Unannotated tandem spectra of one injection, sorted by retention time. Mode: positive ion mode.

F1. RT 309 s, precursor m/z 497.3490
171.101=9 / 172.106=8 / 227.131=64 / 228.134=12 / 231.124=8 / 235.206=12 / 245.140=100 / 246.148=17 / 279.228=8 / 307.225=15 / 309.242=95 / 310.250=30 / 311.245=9 / 325.232=11 / 335.047=7 / 341.161=23 / 343.190=17 / 349.185=7 / 353.159=12 / 430.288=8 / 440.302=14 / 446.137=7 / 473.305=8 / 477.323=9 / 479.336=54 / 480.342=22 / 494.319=8 / 495.327=10

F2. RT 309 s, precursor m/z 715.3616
245.075=12 / 261.069=4 / 263.086=14 / 269.070=4 / 287.087=4 / 293.054=8 / 309.190=6 / 311.060=4 / 327.194=4 / 350.166=4 / 365.201=4 / 443.136=8 / 445.139=84 / 446.141=26 / 463.147=18 / 527.262=5 / 536.297=5 / 697.354=5 / 698.349=4 / 711.387=9 / 712.374=4 / 713.381=16 / 715.362=100

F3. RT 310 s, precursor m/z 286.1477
185.039=13 / 195.113=16 / 205.120=100 / 209.093=14 / 214.118=39 / 228.117=19 / 229.091=14 / 233.030=18 / 239.106=13 / 240.113=17 / 240.231=17 / 243.214=14 / 245.077=13 / 245.153=21 / 249.131=22 / 250.172=13 / 251.245=39 / 253.166=16 / 254.140=14 / 255.127=22 / 261.231=16 / 262.965=15 / 267.168=20 / 269.095=17 / 271.123=14 / 277.137=13 / 279.232=25 / 286.151=69

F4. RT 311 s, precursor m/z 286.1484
181.015=12 / 203.063=13 / 205.120=100 / 209.010=11 / 214.122=63 / 215.031=12 / 219.019=14 / 219.119=17 / 223.129=18 / 226.186=12 / 228.079=17 / 233.232=19 / 235.070=13 / 237.080=27 / 239.945=11 / 240.113=13 / 240.231=12 / 241.080=13 / 243.135=16 / 249.123=16 / 251.241=30 / 255.097=37 / 257.137=16 / 273.102=28 / 277.151=18 / 279.236=18 / 283.122=13 / 286.149=98

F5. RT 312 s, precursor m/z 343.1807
195.068=4 / 197.054=4 / 199.065=6 / 203.063=4 / 217.077=5 / 223.213=4 / 235.100=4 / 241.086=4 / 263.121=6 / 287.120=6 / 307.159=41 / 308.163=8 / 325.169=86 / 326.177=14 / 327.181=7 / 343.183=100

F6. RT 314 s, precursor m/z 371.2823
214.133=49 / 219.134=52 / 233.229=63 / 236.128=52 / 245.072=55 / 247.929=64 / 255.891=51 / 256.963=42 / 263.099=64 / 268.180=48 / 273.024=51 / 273.129=48 / 278.093=49 / 283.208=48 / 286.140=85 / 288.987=70 / 305.132=42 / 305.960=55 / 307.154=42 / 308.183=42 / 325.165=42 / 326.889=49 / 331.160=56 / 335.189=42 / 341.168=100 / 350.190=44 / 353.264=70 / 360.190=59

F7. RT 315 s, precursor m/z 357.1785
195.075=4 / 209.053=11 / 227.063=23 / 237.087=5 / 245.073=43 / 246.074=5 / 255.091=4 / 263.086=21 / 264.088=4 / 269.137=6 / 272.130=30 / 276.149=8 / 307.161=41 / 308.164=10 / 309.164=4 / 325.171=95 / 326.170=16 / 343.182=100 / 344.184=18

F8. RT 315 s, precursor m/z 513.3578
223.204=5 / 227.134=5 / 245.141=7 / 272.126=4 / 279.237=6 / 307.225=8 / 325.171=9 / 339.254=100 / 340.258=20 / 343.178=10 / 357.176=18 / 357.679=8 / 364.323=7 / 365.329=6 / 368.297=4 / 404.273=4 / 444.310=6 / 454.318=24 / 455.314=15 / 495.331=4 / 513.354=8

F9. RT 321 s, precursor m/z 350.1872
147.012=13 / 196.049=16 / 209.040=21 / 211.067=100 / 224.092=23 / 229.077=96 / 230.085=47 / 231.075=15 / 247.090=90 / 248.094=21 / 257.109=17 / 271.090=13 / 285.127=15 / 287.114=34 / 291.168=33 / 299.902=15 / 307.162=46 / 308.167=15 / 309.177=38 / 317.287=15 / 318.974=15 / 325.171=62 / 326.183=22 / 327.198=23 / 329.196=42 / 343.184=100 / 344.193=20 / 347.209=14

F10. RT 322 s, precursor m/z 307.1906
187.034=6 / 194.917=6 / 205.076=7 / 219.053=10 / 219.176=8 / 219.941=7 / 223.138=8 / 232.859=5 / 234.965=4 / 237.100=8 / 249.101=9 / 253.135=6 / 258.959=8 / 261.139=8 / 264.031=8 / 269.110=7 / 273.119=7 / 273.224=6 / 286.921=8 / 287.072=6 / 287.178=8 / 289.117=5 / 292.825=7 / 297.193=7 / 304.234=6 / 304.957=7 / 305.209=48 / 307.189=100

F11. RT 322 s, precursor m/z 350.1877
157.055=9 / 195.033=9 / 199.071=10 / 211.067=13 / 213.090=8 / 215.094=7 / 224.082=9 / 229.087=26 / 230.084=7 / 231.093=15 / 251.085=10 / 255.080=7 / 260.151=9 / 261.213=10 / 291.173=14 / 299.274=7 / 305.198=10 / 307.160=20 / 308.158=13 / 308.866=7 / 309.187=18 / 325.171=100 / 326.176=19 / 327.197=12 / 331.257=7 / 343.182=85 / 347.221=18 / 348.233=7

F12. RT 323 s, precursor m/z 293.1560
163.046=44 / 201.142=91 / 223.129=84 / 225.114=44 / 233.054=64 / 235.884=62 / 239.925=40 / 242.142=47 / 247.107=38 / 248.110=36 / 251.091=40 / 252.244=51 / 256.126=100 / 258.918=38 / 260.120=49 / 261.128=98 / 271.930=56 / 272.151=60 / 273.108=67 / 276.129=36 / 277.009=49 / 278.178=49 / 281.184=44 / 283.122=40 / 284.146=78 / 288.099=40 / 289.171=71 / 290.267=78

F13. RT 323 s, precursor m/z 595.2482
182.999=7 / 201.009=6 / 204.948=3 / 222.964=3 / 246.962=7 / 264.977=14 / 282.983=27 / 283.990=4 / 295.190=9 / 300.991=13 / 307.185=5 / 313.204=7 / 325.243=4 / 331.218=11 / 357.027=4 / 369.237=6 / 375.034=6 / 375.157=4 / 388.723=3 / 393.256=3 / 519.224=4 / 535.237=6 / 577.235=5 / 592.383=16 / 592.883=10 / 593.238=17 / 593.378=10 / 595.246=100

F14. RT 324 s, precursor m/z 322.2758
156.114=9 / 188.939=10 / 195.077=10 / 200.140=12 / 210.969=9 / 212.081=10 / 212.165=12 / 221.151=8 / 224.168=8 / 226.186=12 / 229.033=13 / 231.112=16 / 237.090=13 / 240.186=10 / 242.132=11 / 255.219=9 / 259.113=11 / 260.886=11 / 261.108=11 / 263.196=32 / 274.206=8 / 275.161=9 / 278.178=9 / 279.913=8 / 284.120=9 / 289.171=13 / 317.109=9 / 322.277=100

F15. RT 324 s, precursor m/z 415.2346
192.973=18 / 209.014=17 / 211.056=23 / 213.089=19 / 247.093=27 / 251.199=25 / 281.162=17 / 285.131=17 / 305.133=22 / 307.161=77 / 309.180=25 / 315.681=17 / 321.060=19 / 323.154=17 / 325.168=100 / 326.172=28 / 327.187=33 / 336.151=20 / 339.147=20 / 341.165=52 / 343.181=45 / 344.181=44 / 359.163=24 / 362.002=18 / 399.208=18 / 404.797=18 / 412.273=26 / 413.235=33

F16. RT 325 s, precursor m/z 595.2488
162.950=3 / 219.022=2 / 222.964=3 / 228.969=3 / 240.971=3 / 246.966=5 / 264.972=15 / 282.986=20 / 295.198=8 / 296.997=4 / 300.993=15 / 313.208=7 / 314.212=3 / 331.216=13 / 332.219=5 / 341.183=3 / 349.229=3 / 357.017=5 / 369.235=4 / 375.028=8 / 379.243=3 / 387.234=7 / 577.234=4 / 592.379=14 / 592.888=10 / 593.223=5 / 593.377=9 / 595.247=100

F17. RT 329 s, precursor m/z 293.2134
177.049=20 / 196.085=28 / 199.068=25 / 203.072=16 / 209.084=18 / 212.239=17 / 218.139=28 / 231.067=17 / 232.198=16 / 235.133=20 / 235.209=17 / 236.051=19 / 237.119=20 / 241.120=20 / 243.148=19 / 249.105=27 / 253.119=33 / 254.140=18 / 255.121=17 / 261.108=17 / 263.138=47 / 265.119=20 / 267.147=18 / 271.118=36 / 275.182=30 / 276.193=17 / 284.152=17 / 291.169=100

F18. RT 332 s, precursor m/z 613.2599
232.101=7 / 235.131=6 / 240.979=6 / 246.961=6 / 264.968=13 / 282.983=18 / 293.209=9 / 295.200=13 / 300.995=31 / 306.016=6 / 313.210=17 / 314.217=6 / 331.222=21 / 343.027=7 / 347.194=6 / 357.020=15 / 375.034=6 / 473.707=6 / 475.735=6 / 557.262=7 / 577.235=11 / 595.246=100 / 596.246=25 / 597.247=18 / 604.761=6 / 610.343=11 / 610.437=8 / 613.267=29

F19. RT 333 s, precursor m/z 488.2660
170.995=6 / 235.096=7 / 255.046=4 / 263.126=7 / 272.131=23 / 273.131=4 / 289.151=5 / 291.159=4 / 297.220=5 / 307.157=43 / 309.248=12 / 317.209=14 / 325.171=67 / 326.176=18 / 331.227=4 / 336.146=5 / 343.181=100 / 344.165=18 / 344.657=10 / 346.191=5 / 352.148=5 / 353.158=38 / 353.660=14 / 354.160=6 / 361.189=13 / 398.232=12 / 479.261=10 / 479.757=7

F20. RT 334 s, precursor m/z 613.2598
174.784=6 / 253.139=5 / 264.980=8 / 265.961=6 / 282.984=10 / 295.199=7 / 300.990=16 / 301.997=5 / 310.077=5 / 313.208=15 / 319.213=7 / 325.180=10 / 329.186=6 / 331.210=12 / 343.180=8 / 347.184=8 / 353.155=5 / 535.245=7 / 538.212=6 / 567.086=5 / 593.388=6 / 595.245=100 / 595.730=5 / 596.248=43 / 597.255=6 / 610.394=6 / 611.389=8 / 613.262=28

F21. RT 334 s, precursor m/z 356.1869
101.851=25 / 169.067=20 / 183.124=29 / 223.072=20 / 225.082=27 / 229.149=32 / 231.060=37 / 231.087=21 / 237.070=23 / 246.096=21 / 251.151=20 / 258.917=53 / 266.169=25 / 276.914=20 / 277.147=23 / 281.205=24 / 286.144=23 / 291.104=26 / 294.923=31 / 307.152=36 / 309.250=37 / 310.919=20 / 315.206=20 / 325.164=60 / 327.177=35 / 328.216=23 / 336.192=21 / 353.205=100

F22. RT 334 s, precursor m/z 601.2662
193.035=2 / 198.969=2 / 213.046=2 / 247.077=2 / 268.957=2 / 270.988=6 / 299.196=2 / 301.215=2 / 303.990=1 / 305.211=4 / 317.212=2 / 319.216=2 / 334.244=2 / 335.240=2 / 345.021=2 / 354.222=1 / 392.705=1 / 415.254=2 / 507.234=2 / 556.315=1 / 559.268=2 / 593.248=1 / 595.246=4 / 596.255=2 / 597.250=2 / 598.268=2 / 599.379=17 / 601.264=100

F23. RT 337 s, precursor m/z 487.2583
251.201=10 / 261.103=9 / 263.125=14 / 271.122=12 / 272.132=41 / 273.140=11 / 307.162=62 / 308.155=18 / 309.241=11 / 313.278=30 / 316.186=14 / 325.172=89 / 326.174=25 / 336.151=15 / 341.170=25 / 343.182=100 / 344.161=48 / 344.652=18 / 345.180=10 / 353.153=16 / 353.659=15 / 397.215=19 / 398.235=16 / 406.230=12 / 406.730=9 / 439.200=12 / 478.246=10 / 479.268=13

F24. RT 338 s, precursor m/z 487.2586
251.203=17 / 261.028=9 / 272.133=25 / 275.044=8 / 288.128=10 / 289.155=9 / 307.161=54 / 309.178=12 / 313.275=19 / 323.152=23 / 325.172=74 / 326.171=22 / 327.173=8 / 342.173=7 / 343.183=100 / 344.158=38 / 344.658=12 / 348.186=7 / 353.151=21 / 353.660=16 / 383.233=7 / 406.229=11 / 406.732=10 / 407.735=7 / 429.217=9 / 478.752=10 / 479.250=11 / 485.315=11

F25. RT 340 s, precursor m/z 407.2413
249.045=4 / 253.115=5 / 272.129=6 / 291.165=7 / 307.159=33 / 308.162=13 / 309.174=17 / 325.169=85 / 326.173=18 / 327.180=9 / 343.180=100 / 344.186=21 / 353.137=6 / 366.196=4 / 371.147=6 / 387.245=5 / 389.159=6 / 405.268=12

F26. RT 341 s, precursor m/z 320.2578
207.107=28 / 235.151=12 / 236.953=9 / 238.998=11 / 242.072=18 / 255.096=17 / 257.229=7 / 258.959=14 / 259.062=9 / 260.048=29 / 260.959=21 / 261.118=18 / 266.002=15 / 266.158=16 / 271.142=16 / 280.180=11 / 289.084=11 / 291.909=24 / 295.185=22 / 297.171=12 / 299.185=8 / 307.165=31 / 309.146=18 / 313.126=13 / 314.922=8 / 317.200=14 / 318.241=100 / 320.256=97

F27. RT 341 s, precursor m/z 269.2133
155.117=28 / 178.077=17 / 205.203=18 / 214.091=14 / 215.184=8 / 223.206=100 / 223.796=4 / 224.212=34 / 229.071=14 / 233.193=58 / 234.203=13 / 247.157=18 / 251.205=47 / 252.213=7

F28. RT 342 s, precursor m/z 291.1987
155.009=1 / 181.075=2 / 187.121=1 / 189.044=2 / 207.070=2 / 208.127=1 / 222.102=2 / 226.935=1 / 230.192=2 / 231.102=2 / 233.112=1 / 235.092=2 / 237.086=2 / 248.130=2 / 251.111=1 / 251.192=1 / 253.044=1 / 255.090=2 / 256.092=2 / 273.119=1 / 279.225=2 / 281.194=2 / 287.108=2 / 289.200=2 / 291.195=100

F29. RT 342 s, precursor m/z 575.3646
291.196=5 / 305.211=5 / 307.161=24 / 308.164=6 / 325.169=50 / 326.175=11 / 343.181=100 / 344.185=16 / 575.364=40

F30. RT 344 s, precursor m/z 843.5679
170.158=43 / 251.202=18 / 272.138=15 / 307.165=12 / 313.280=12 / 319.210=12 / 325.190=19 / 326.170=11 / 329.185=11 / 343.182=60 / 354.176=13 / 363.252=14 / 429.247=11 / 476.305=13 / 477.319=19 / 487.257=16 / 487.753=24 / 488.260=13 / 529.289=13 / 543.275=12 / 575.365=100 / 576.369=26 / 577.366=13 / 595.244=11 / 795.356=11 / 839.507=25 / 840.519=22 / 841.520=73

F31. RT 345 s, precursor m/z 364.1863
213.045=21 / 214.128=39 / 231.054=28 / 233.122=14 / 237.085=18 / 239.089=25 / 245.070=32 / 249.073=39 / 255.095=38 / 257.126=18 / 258.129=15 / 260.192=19 / 270.859=20 / 274.152=15 / 275.040=16 / 277.133=22 / 286.149=15 / 287.153=19 / 307.158=15 / 317.155=14 / 324.003=15 / 335.191=25 / 343.182=22 / 345.239=48 / 353.206=100 / 357.987=15 / 361.240=25 / 362.252=25

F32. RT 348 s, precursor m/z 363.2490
199.068=44 / 206.173=35 / 211.043=27 / 231.057=47 / 236.149=30 / 247.147=34 / 251.202=31 / 257.096=54 / 259.113=27 / 273.108=27 / 275.242=100 / 286.144=51 / 289.898=30 / 293.174=33 / 298.040=30 / 303.199=29 / 317.246=60 / 323.154=32 / 325.167=87 / 337.217=31 / 342.137=27 / 345.242=93 / 349.046=37 / 349.296=31 / 351.179=29 / 353.203=51 / 360.254=35 / 361.236=88

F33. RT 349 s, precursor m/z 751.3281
213.052=9 / 231.057=13 / 249.073=16 / 251.203=6 / 264.973=9 / 282.982=18 / 287.086=6 / 300.994=14 / 313.277=11 / 325.238=13 / 331.209=5 / 392.320=7 / 431.198=4 / 495.086=6 / 513.107=6 / 523.364=5 / 525.309=15 / 526.311=6 / 573.420=5 / 575.439=5 / 577.235=41 / 578.235=15 / 579.233=5 / 595.249=16 / 596.250=7 / 748.480=4 / 749.432=7 / 751.329=100

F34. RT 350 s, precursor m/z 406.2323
203.060=4 / 289.150=7 / 305.146=4 / 307.161=50 / 308.166=13 / 309.181=5 / 316.198=5 / 323.165=7 / 325.170=100 / 326.179=16 / 341.166=9 / 343.182=85 / 344.182=15 / 345.193=4

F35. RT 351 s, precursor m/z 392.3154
148.966=3 / 156.034=4 / 169.042=3 / 190.027=2 / 191.171=3 / 253.216=3 / 259.124=2 / 279.988=3 / 283.175=2 / 295.165=2 / 301.107=2 / 306.931=3 / 310.099=2 / 311.178=7 / 313.205=3 / 315.194=3 / 318.200=3 / 319.224=4 / 325.174=3 / 333.246=6 / 334.223=3 / 349.213=4 / 353.203=2 / 358.288=3 / 370.241=4 / 375.242=2 / 390.301=17 / 392.316=100

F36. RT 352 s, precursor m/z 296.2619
176.956=13 / 199.095=12 / 207.034=17 / 213.998=17 / 215.184=18 / 217.199=11 / 219.195=13 / 225.133=21 / 230.995=10 / 233.209=11 / 236.237=11 / 237.159=10 / 240.271=12 / 242.082=16 / 243.075=11 / 243.216=27 / 251.234=88 / 252.244=8 / 261.218=76 / 262.211=9 / 265.105=14 / 276.978=16 / 277.084=9 / 279.231=100 / 280.249=12 / 289.236=10 / 292.203=13 / 296.260=12

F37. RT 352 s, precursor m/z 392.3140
199.113=3 / 217.077=4 / 232.082=4 / 239.008=4 / 243.155=3 / 253.196=4 / 255.090=5 / 272.203=4 / 273.112=3 / 279.178=3 / 306.127=4 / 317.087=3 / 319.232=11 / 320.237=5 / 328.003=5 / 331.231=4 / 332.181=3 / 333.243=13 / 342.232=3 / 352.066=4 / 361.166=3 / 372.350=4 / 374.294=3 / 374.948=4 / 375.246=6 / 389.259=7 / 390.296=16 / 392.313=100

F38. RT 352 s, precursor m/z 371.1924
192.964=6 / 209.055=11 / 214.128=6 / 223.091=7 / 227.063=24 / 228.069=9 / 238.095=8 / 239.096=8 / 245.079=37 / 265.988=7 / 286.148=13 / 287.162=19 / 288.175=9 / 299.163=9 / 304.190=7 / 308.138=8 / 314.233=10 / 317.280=8 / 319.104=8 / 335.188=61 / 335.290=10 / 336.200=21 / 338.668=7 / 351.284=8 / 353.202=100 / 354.200=17 / 357.685=7 / 365.808=7

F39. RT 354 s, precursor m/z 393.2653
206.942=12 / 229.062=7 / 243.941=8 / 246.967=10 / 251.920=11 / 267.168=9 / 269.110=8 / 281.066=8 / 286.187=8 / 291.182=9 / 307.161=8 / 308.911=12 / 309.965=10 / 310.987=11 / 319.223=15 / 324.026=10 / 325.171=16 / 327.186=8 / 331.239=7 / 333.235=24 / 334.963=8 / 337.273=11 / 343.172=15 / 345.184=7 / 358.904=8 / 390.283=10 / 391.288=47 / 393.267=100

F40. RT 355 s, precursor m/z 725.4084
227.133=6 / 243.119=4 / 245.143=7 / 313.276=16 / 314.277=2 / 319.229=2 / 353.237=1 / 393.259=2 / 429.177=22 / 430.175=2 / 469.345=2 / 481.351=5 / 482.349=2 / 483.371=7 / 495.361=5 / 496.366=6 / 497.367=2 / 537.310=7 / 539.305=2 / 551.322=3 / 560.448=1 / 561.444=2 / 564.384=2 / 577.236=2 / 708.372=1 / 722.388=3 / 723.438=7 / 725.413=100

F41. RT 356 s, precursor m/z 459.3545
268.306=6 / 457.281=100

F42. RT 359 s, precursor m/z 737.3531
251.209=6 / 271.116=9 / 309.245=24 / 313.277=6 / 325.241=11 / 393.262=4 / 497.130=4 / 509.346=100 / 510.351=20 / 511.359=5 / 559.437=22 / 577.238=10 / 577.443=4 / 578.236=5 / 717.340=4 / 735.371=13 / 737.360=29

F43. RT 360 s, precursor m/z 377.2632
188.037=6 / 203.163=5 / 219.091=6 / 227.069=7 / 232.062=5 / 237.110=6 / 253.044=5 / 280.169=8 / 289.250=27 / 290.265=10 / 310.178=5 / 311.149=5 / 315.269=9 / 317.203=6 / 319.231=5 / 331.225=12 / 335.189=6 / 344.196=9 / 347.131=9 / 347.214=7 / 354.210=5 / 359.259=63 / 360.255=6 / 361.255=5 / 371.214=11 / 374.799=6 / 375.250=31 / 377.267=100

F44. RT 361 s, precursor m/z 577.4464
215.191=14 / 216.185=11 / 217.199=10 / 218.196=10 / 229.052=9 / 235.188=13 / 251.203=47 / 252.200=10 / 309.249=96 / 310.250=40 / 311.244=13 / 319.230=19 / 320.235=10 / 325.240=100 / 326.174=15 / 326.248=20 / 327.239=12 / 343.186=19 / 398.241=11 / 398.731=14 / 399.225=17 / 407.238=19 / 416.201=10 / 489.404=9 / 559.437=69 / 560.430=12 / 574.375=10 / 575.375=27

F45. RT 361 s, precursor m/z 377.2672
163.144=5 / 187.836=5 / 220.140=5 / 249.115=5 / 260.038=5 / 262.779=7 / 264.155=5 / 269.120=6 / 271.061=5 / 289.128=5 / 289.252=40 / 291.071=6 / 291.223=5 / 312.157=5 / 315.274=12 / 316.259=6 / 317.219=7 / 331.265=9 / 331.388=5 / 335.205=5 / 339.079=6 / 351.062=5 / 359.258=80 / 360.258=15 / 361.150=5 / 374.263=7 / 375.254=18 / 377.266=100

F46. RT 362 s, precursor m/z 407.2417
203.098=5 / 263.124=6 / 272.131=7 / 275.051=4 / 289.151=7 / 291.170=6 / 305.147=5 / 307.162=47 / 308.171=10 / 309.179=19 / 310.180=5 / 323.156=9 / 325.171=100 / 326.176=17 / 327.188=9 / 329.165=5 / 341.173=6 / 343.182=61 / 344.183=13 / 361.189=6 / 398.736=4 / 405.272=19

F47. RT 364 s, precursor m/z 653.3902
224.216=3 / 247.177=5 / 253.145=3 / 272.130=10 / 279.213=3 / 309.243=6 / 325.179=10 / 326.186=3 / 326.229=3 / 343.184=4 / 361.195=3 / 362.197=4 / 379.230=3 / 383.175=10 / 384.171=4 / 407.240=4 / 407.739=3 / 471.285=11 / 472.288=3 / 474.276=3 / 489.292=3 / 507.276=4 / 511.292=11 / 512.299=3 / 513.290=4 / 650.429=5 / 651.444=15 / 653.389=100

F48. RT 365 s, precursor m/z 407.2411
272.129=5 / 289.151=7 / 291.164=4 / 307.161=39 / 308.167=7 / 309.178=14 / 325.172=100 / 326.173=22 / 327.180=5 / 341.164=4 / 343.182=67 / 344.187=15 / 361.191=10 / 404.278=5 / 405.289=4

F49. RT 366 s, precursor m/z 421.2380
182.037=6 / 196.049=5 / 221.061=7 / 233.190=5 / 245.075=7 / 278.093=6 / 282.179=5 / 309.183=10 / 321.148=48 / 325.170=8 / 329.172=6 / 331.193=8 / 333.182=7 / 333.280=6 / 337.192=6 / 339.177=5 / 343.183=14 / 347.257=9 / 349.254=6 / 351.183=9 / 353.194=9 / 360.827=6 / 362.257=7 / 370.198=5 / 371.211=7 / 390.170=8 / 419.310=27 / 421.234=100

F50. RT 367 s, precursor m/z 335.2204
170.022=5 / 179.117=10 / 189.053=7 / 217.086=5 / 221.134=12 / 221.210=9 / 231.112=5 / 235.092=7 / 245.067=6 / 255.096=7 / 258.891=6 / 262.965=6 / 271.132=8 / 277.185=7 / 280.097=8 / 280.187=6 / 282.018=6 / 293.054=5 / 295.185=5 / 300.145=8 / 308.160=5 / 309.180=11 / 313.922=8 / 314.187=7 / 322.719=6 / 330.924=6 / 333.241=56 / 335.222=100

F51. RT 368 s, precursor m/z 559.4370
263.135=34 / 265.143=15 / 272.128=24 / 292.170=25 / 307.157=40 / 309.172=21 / 309.245=22 / 325.169=100 / 326.180=20 / 331.218=33 / 343.181=96 / 351.181=15 / 361.196=35 / 365.175=17 / 398.235=56 / 398.737=45 / 407.237=35 / 407.743=21 / 408.242=17 / 426.222=16 / 457.310=20 / 471.304=22 / 472.293=16 / 508.754=15 / 525.316=16 / 541.425=15 / 557.342=21 / 559.432=69

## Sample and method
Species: Cyanobacteria
Mass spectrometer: microTOF LC
Preparation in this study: Crude extracts and 75% and 100% MeOH fractions after C8 chromatography; analysed by LC-MS on a microTOF LC instrument.
Material: culture extract
Method: microTOF LC
Setting: freshwater
Dataset: Freshwater Cyanobacteria Crudes and Fractions University of Hawaii at Manoa
Accession: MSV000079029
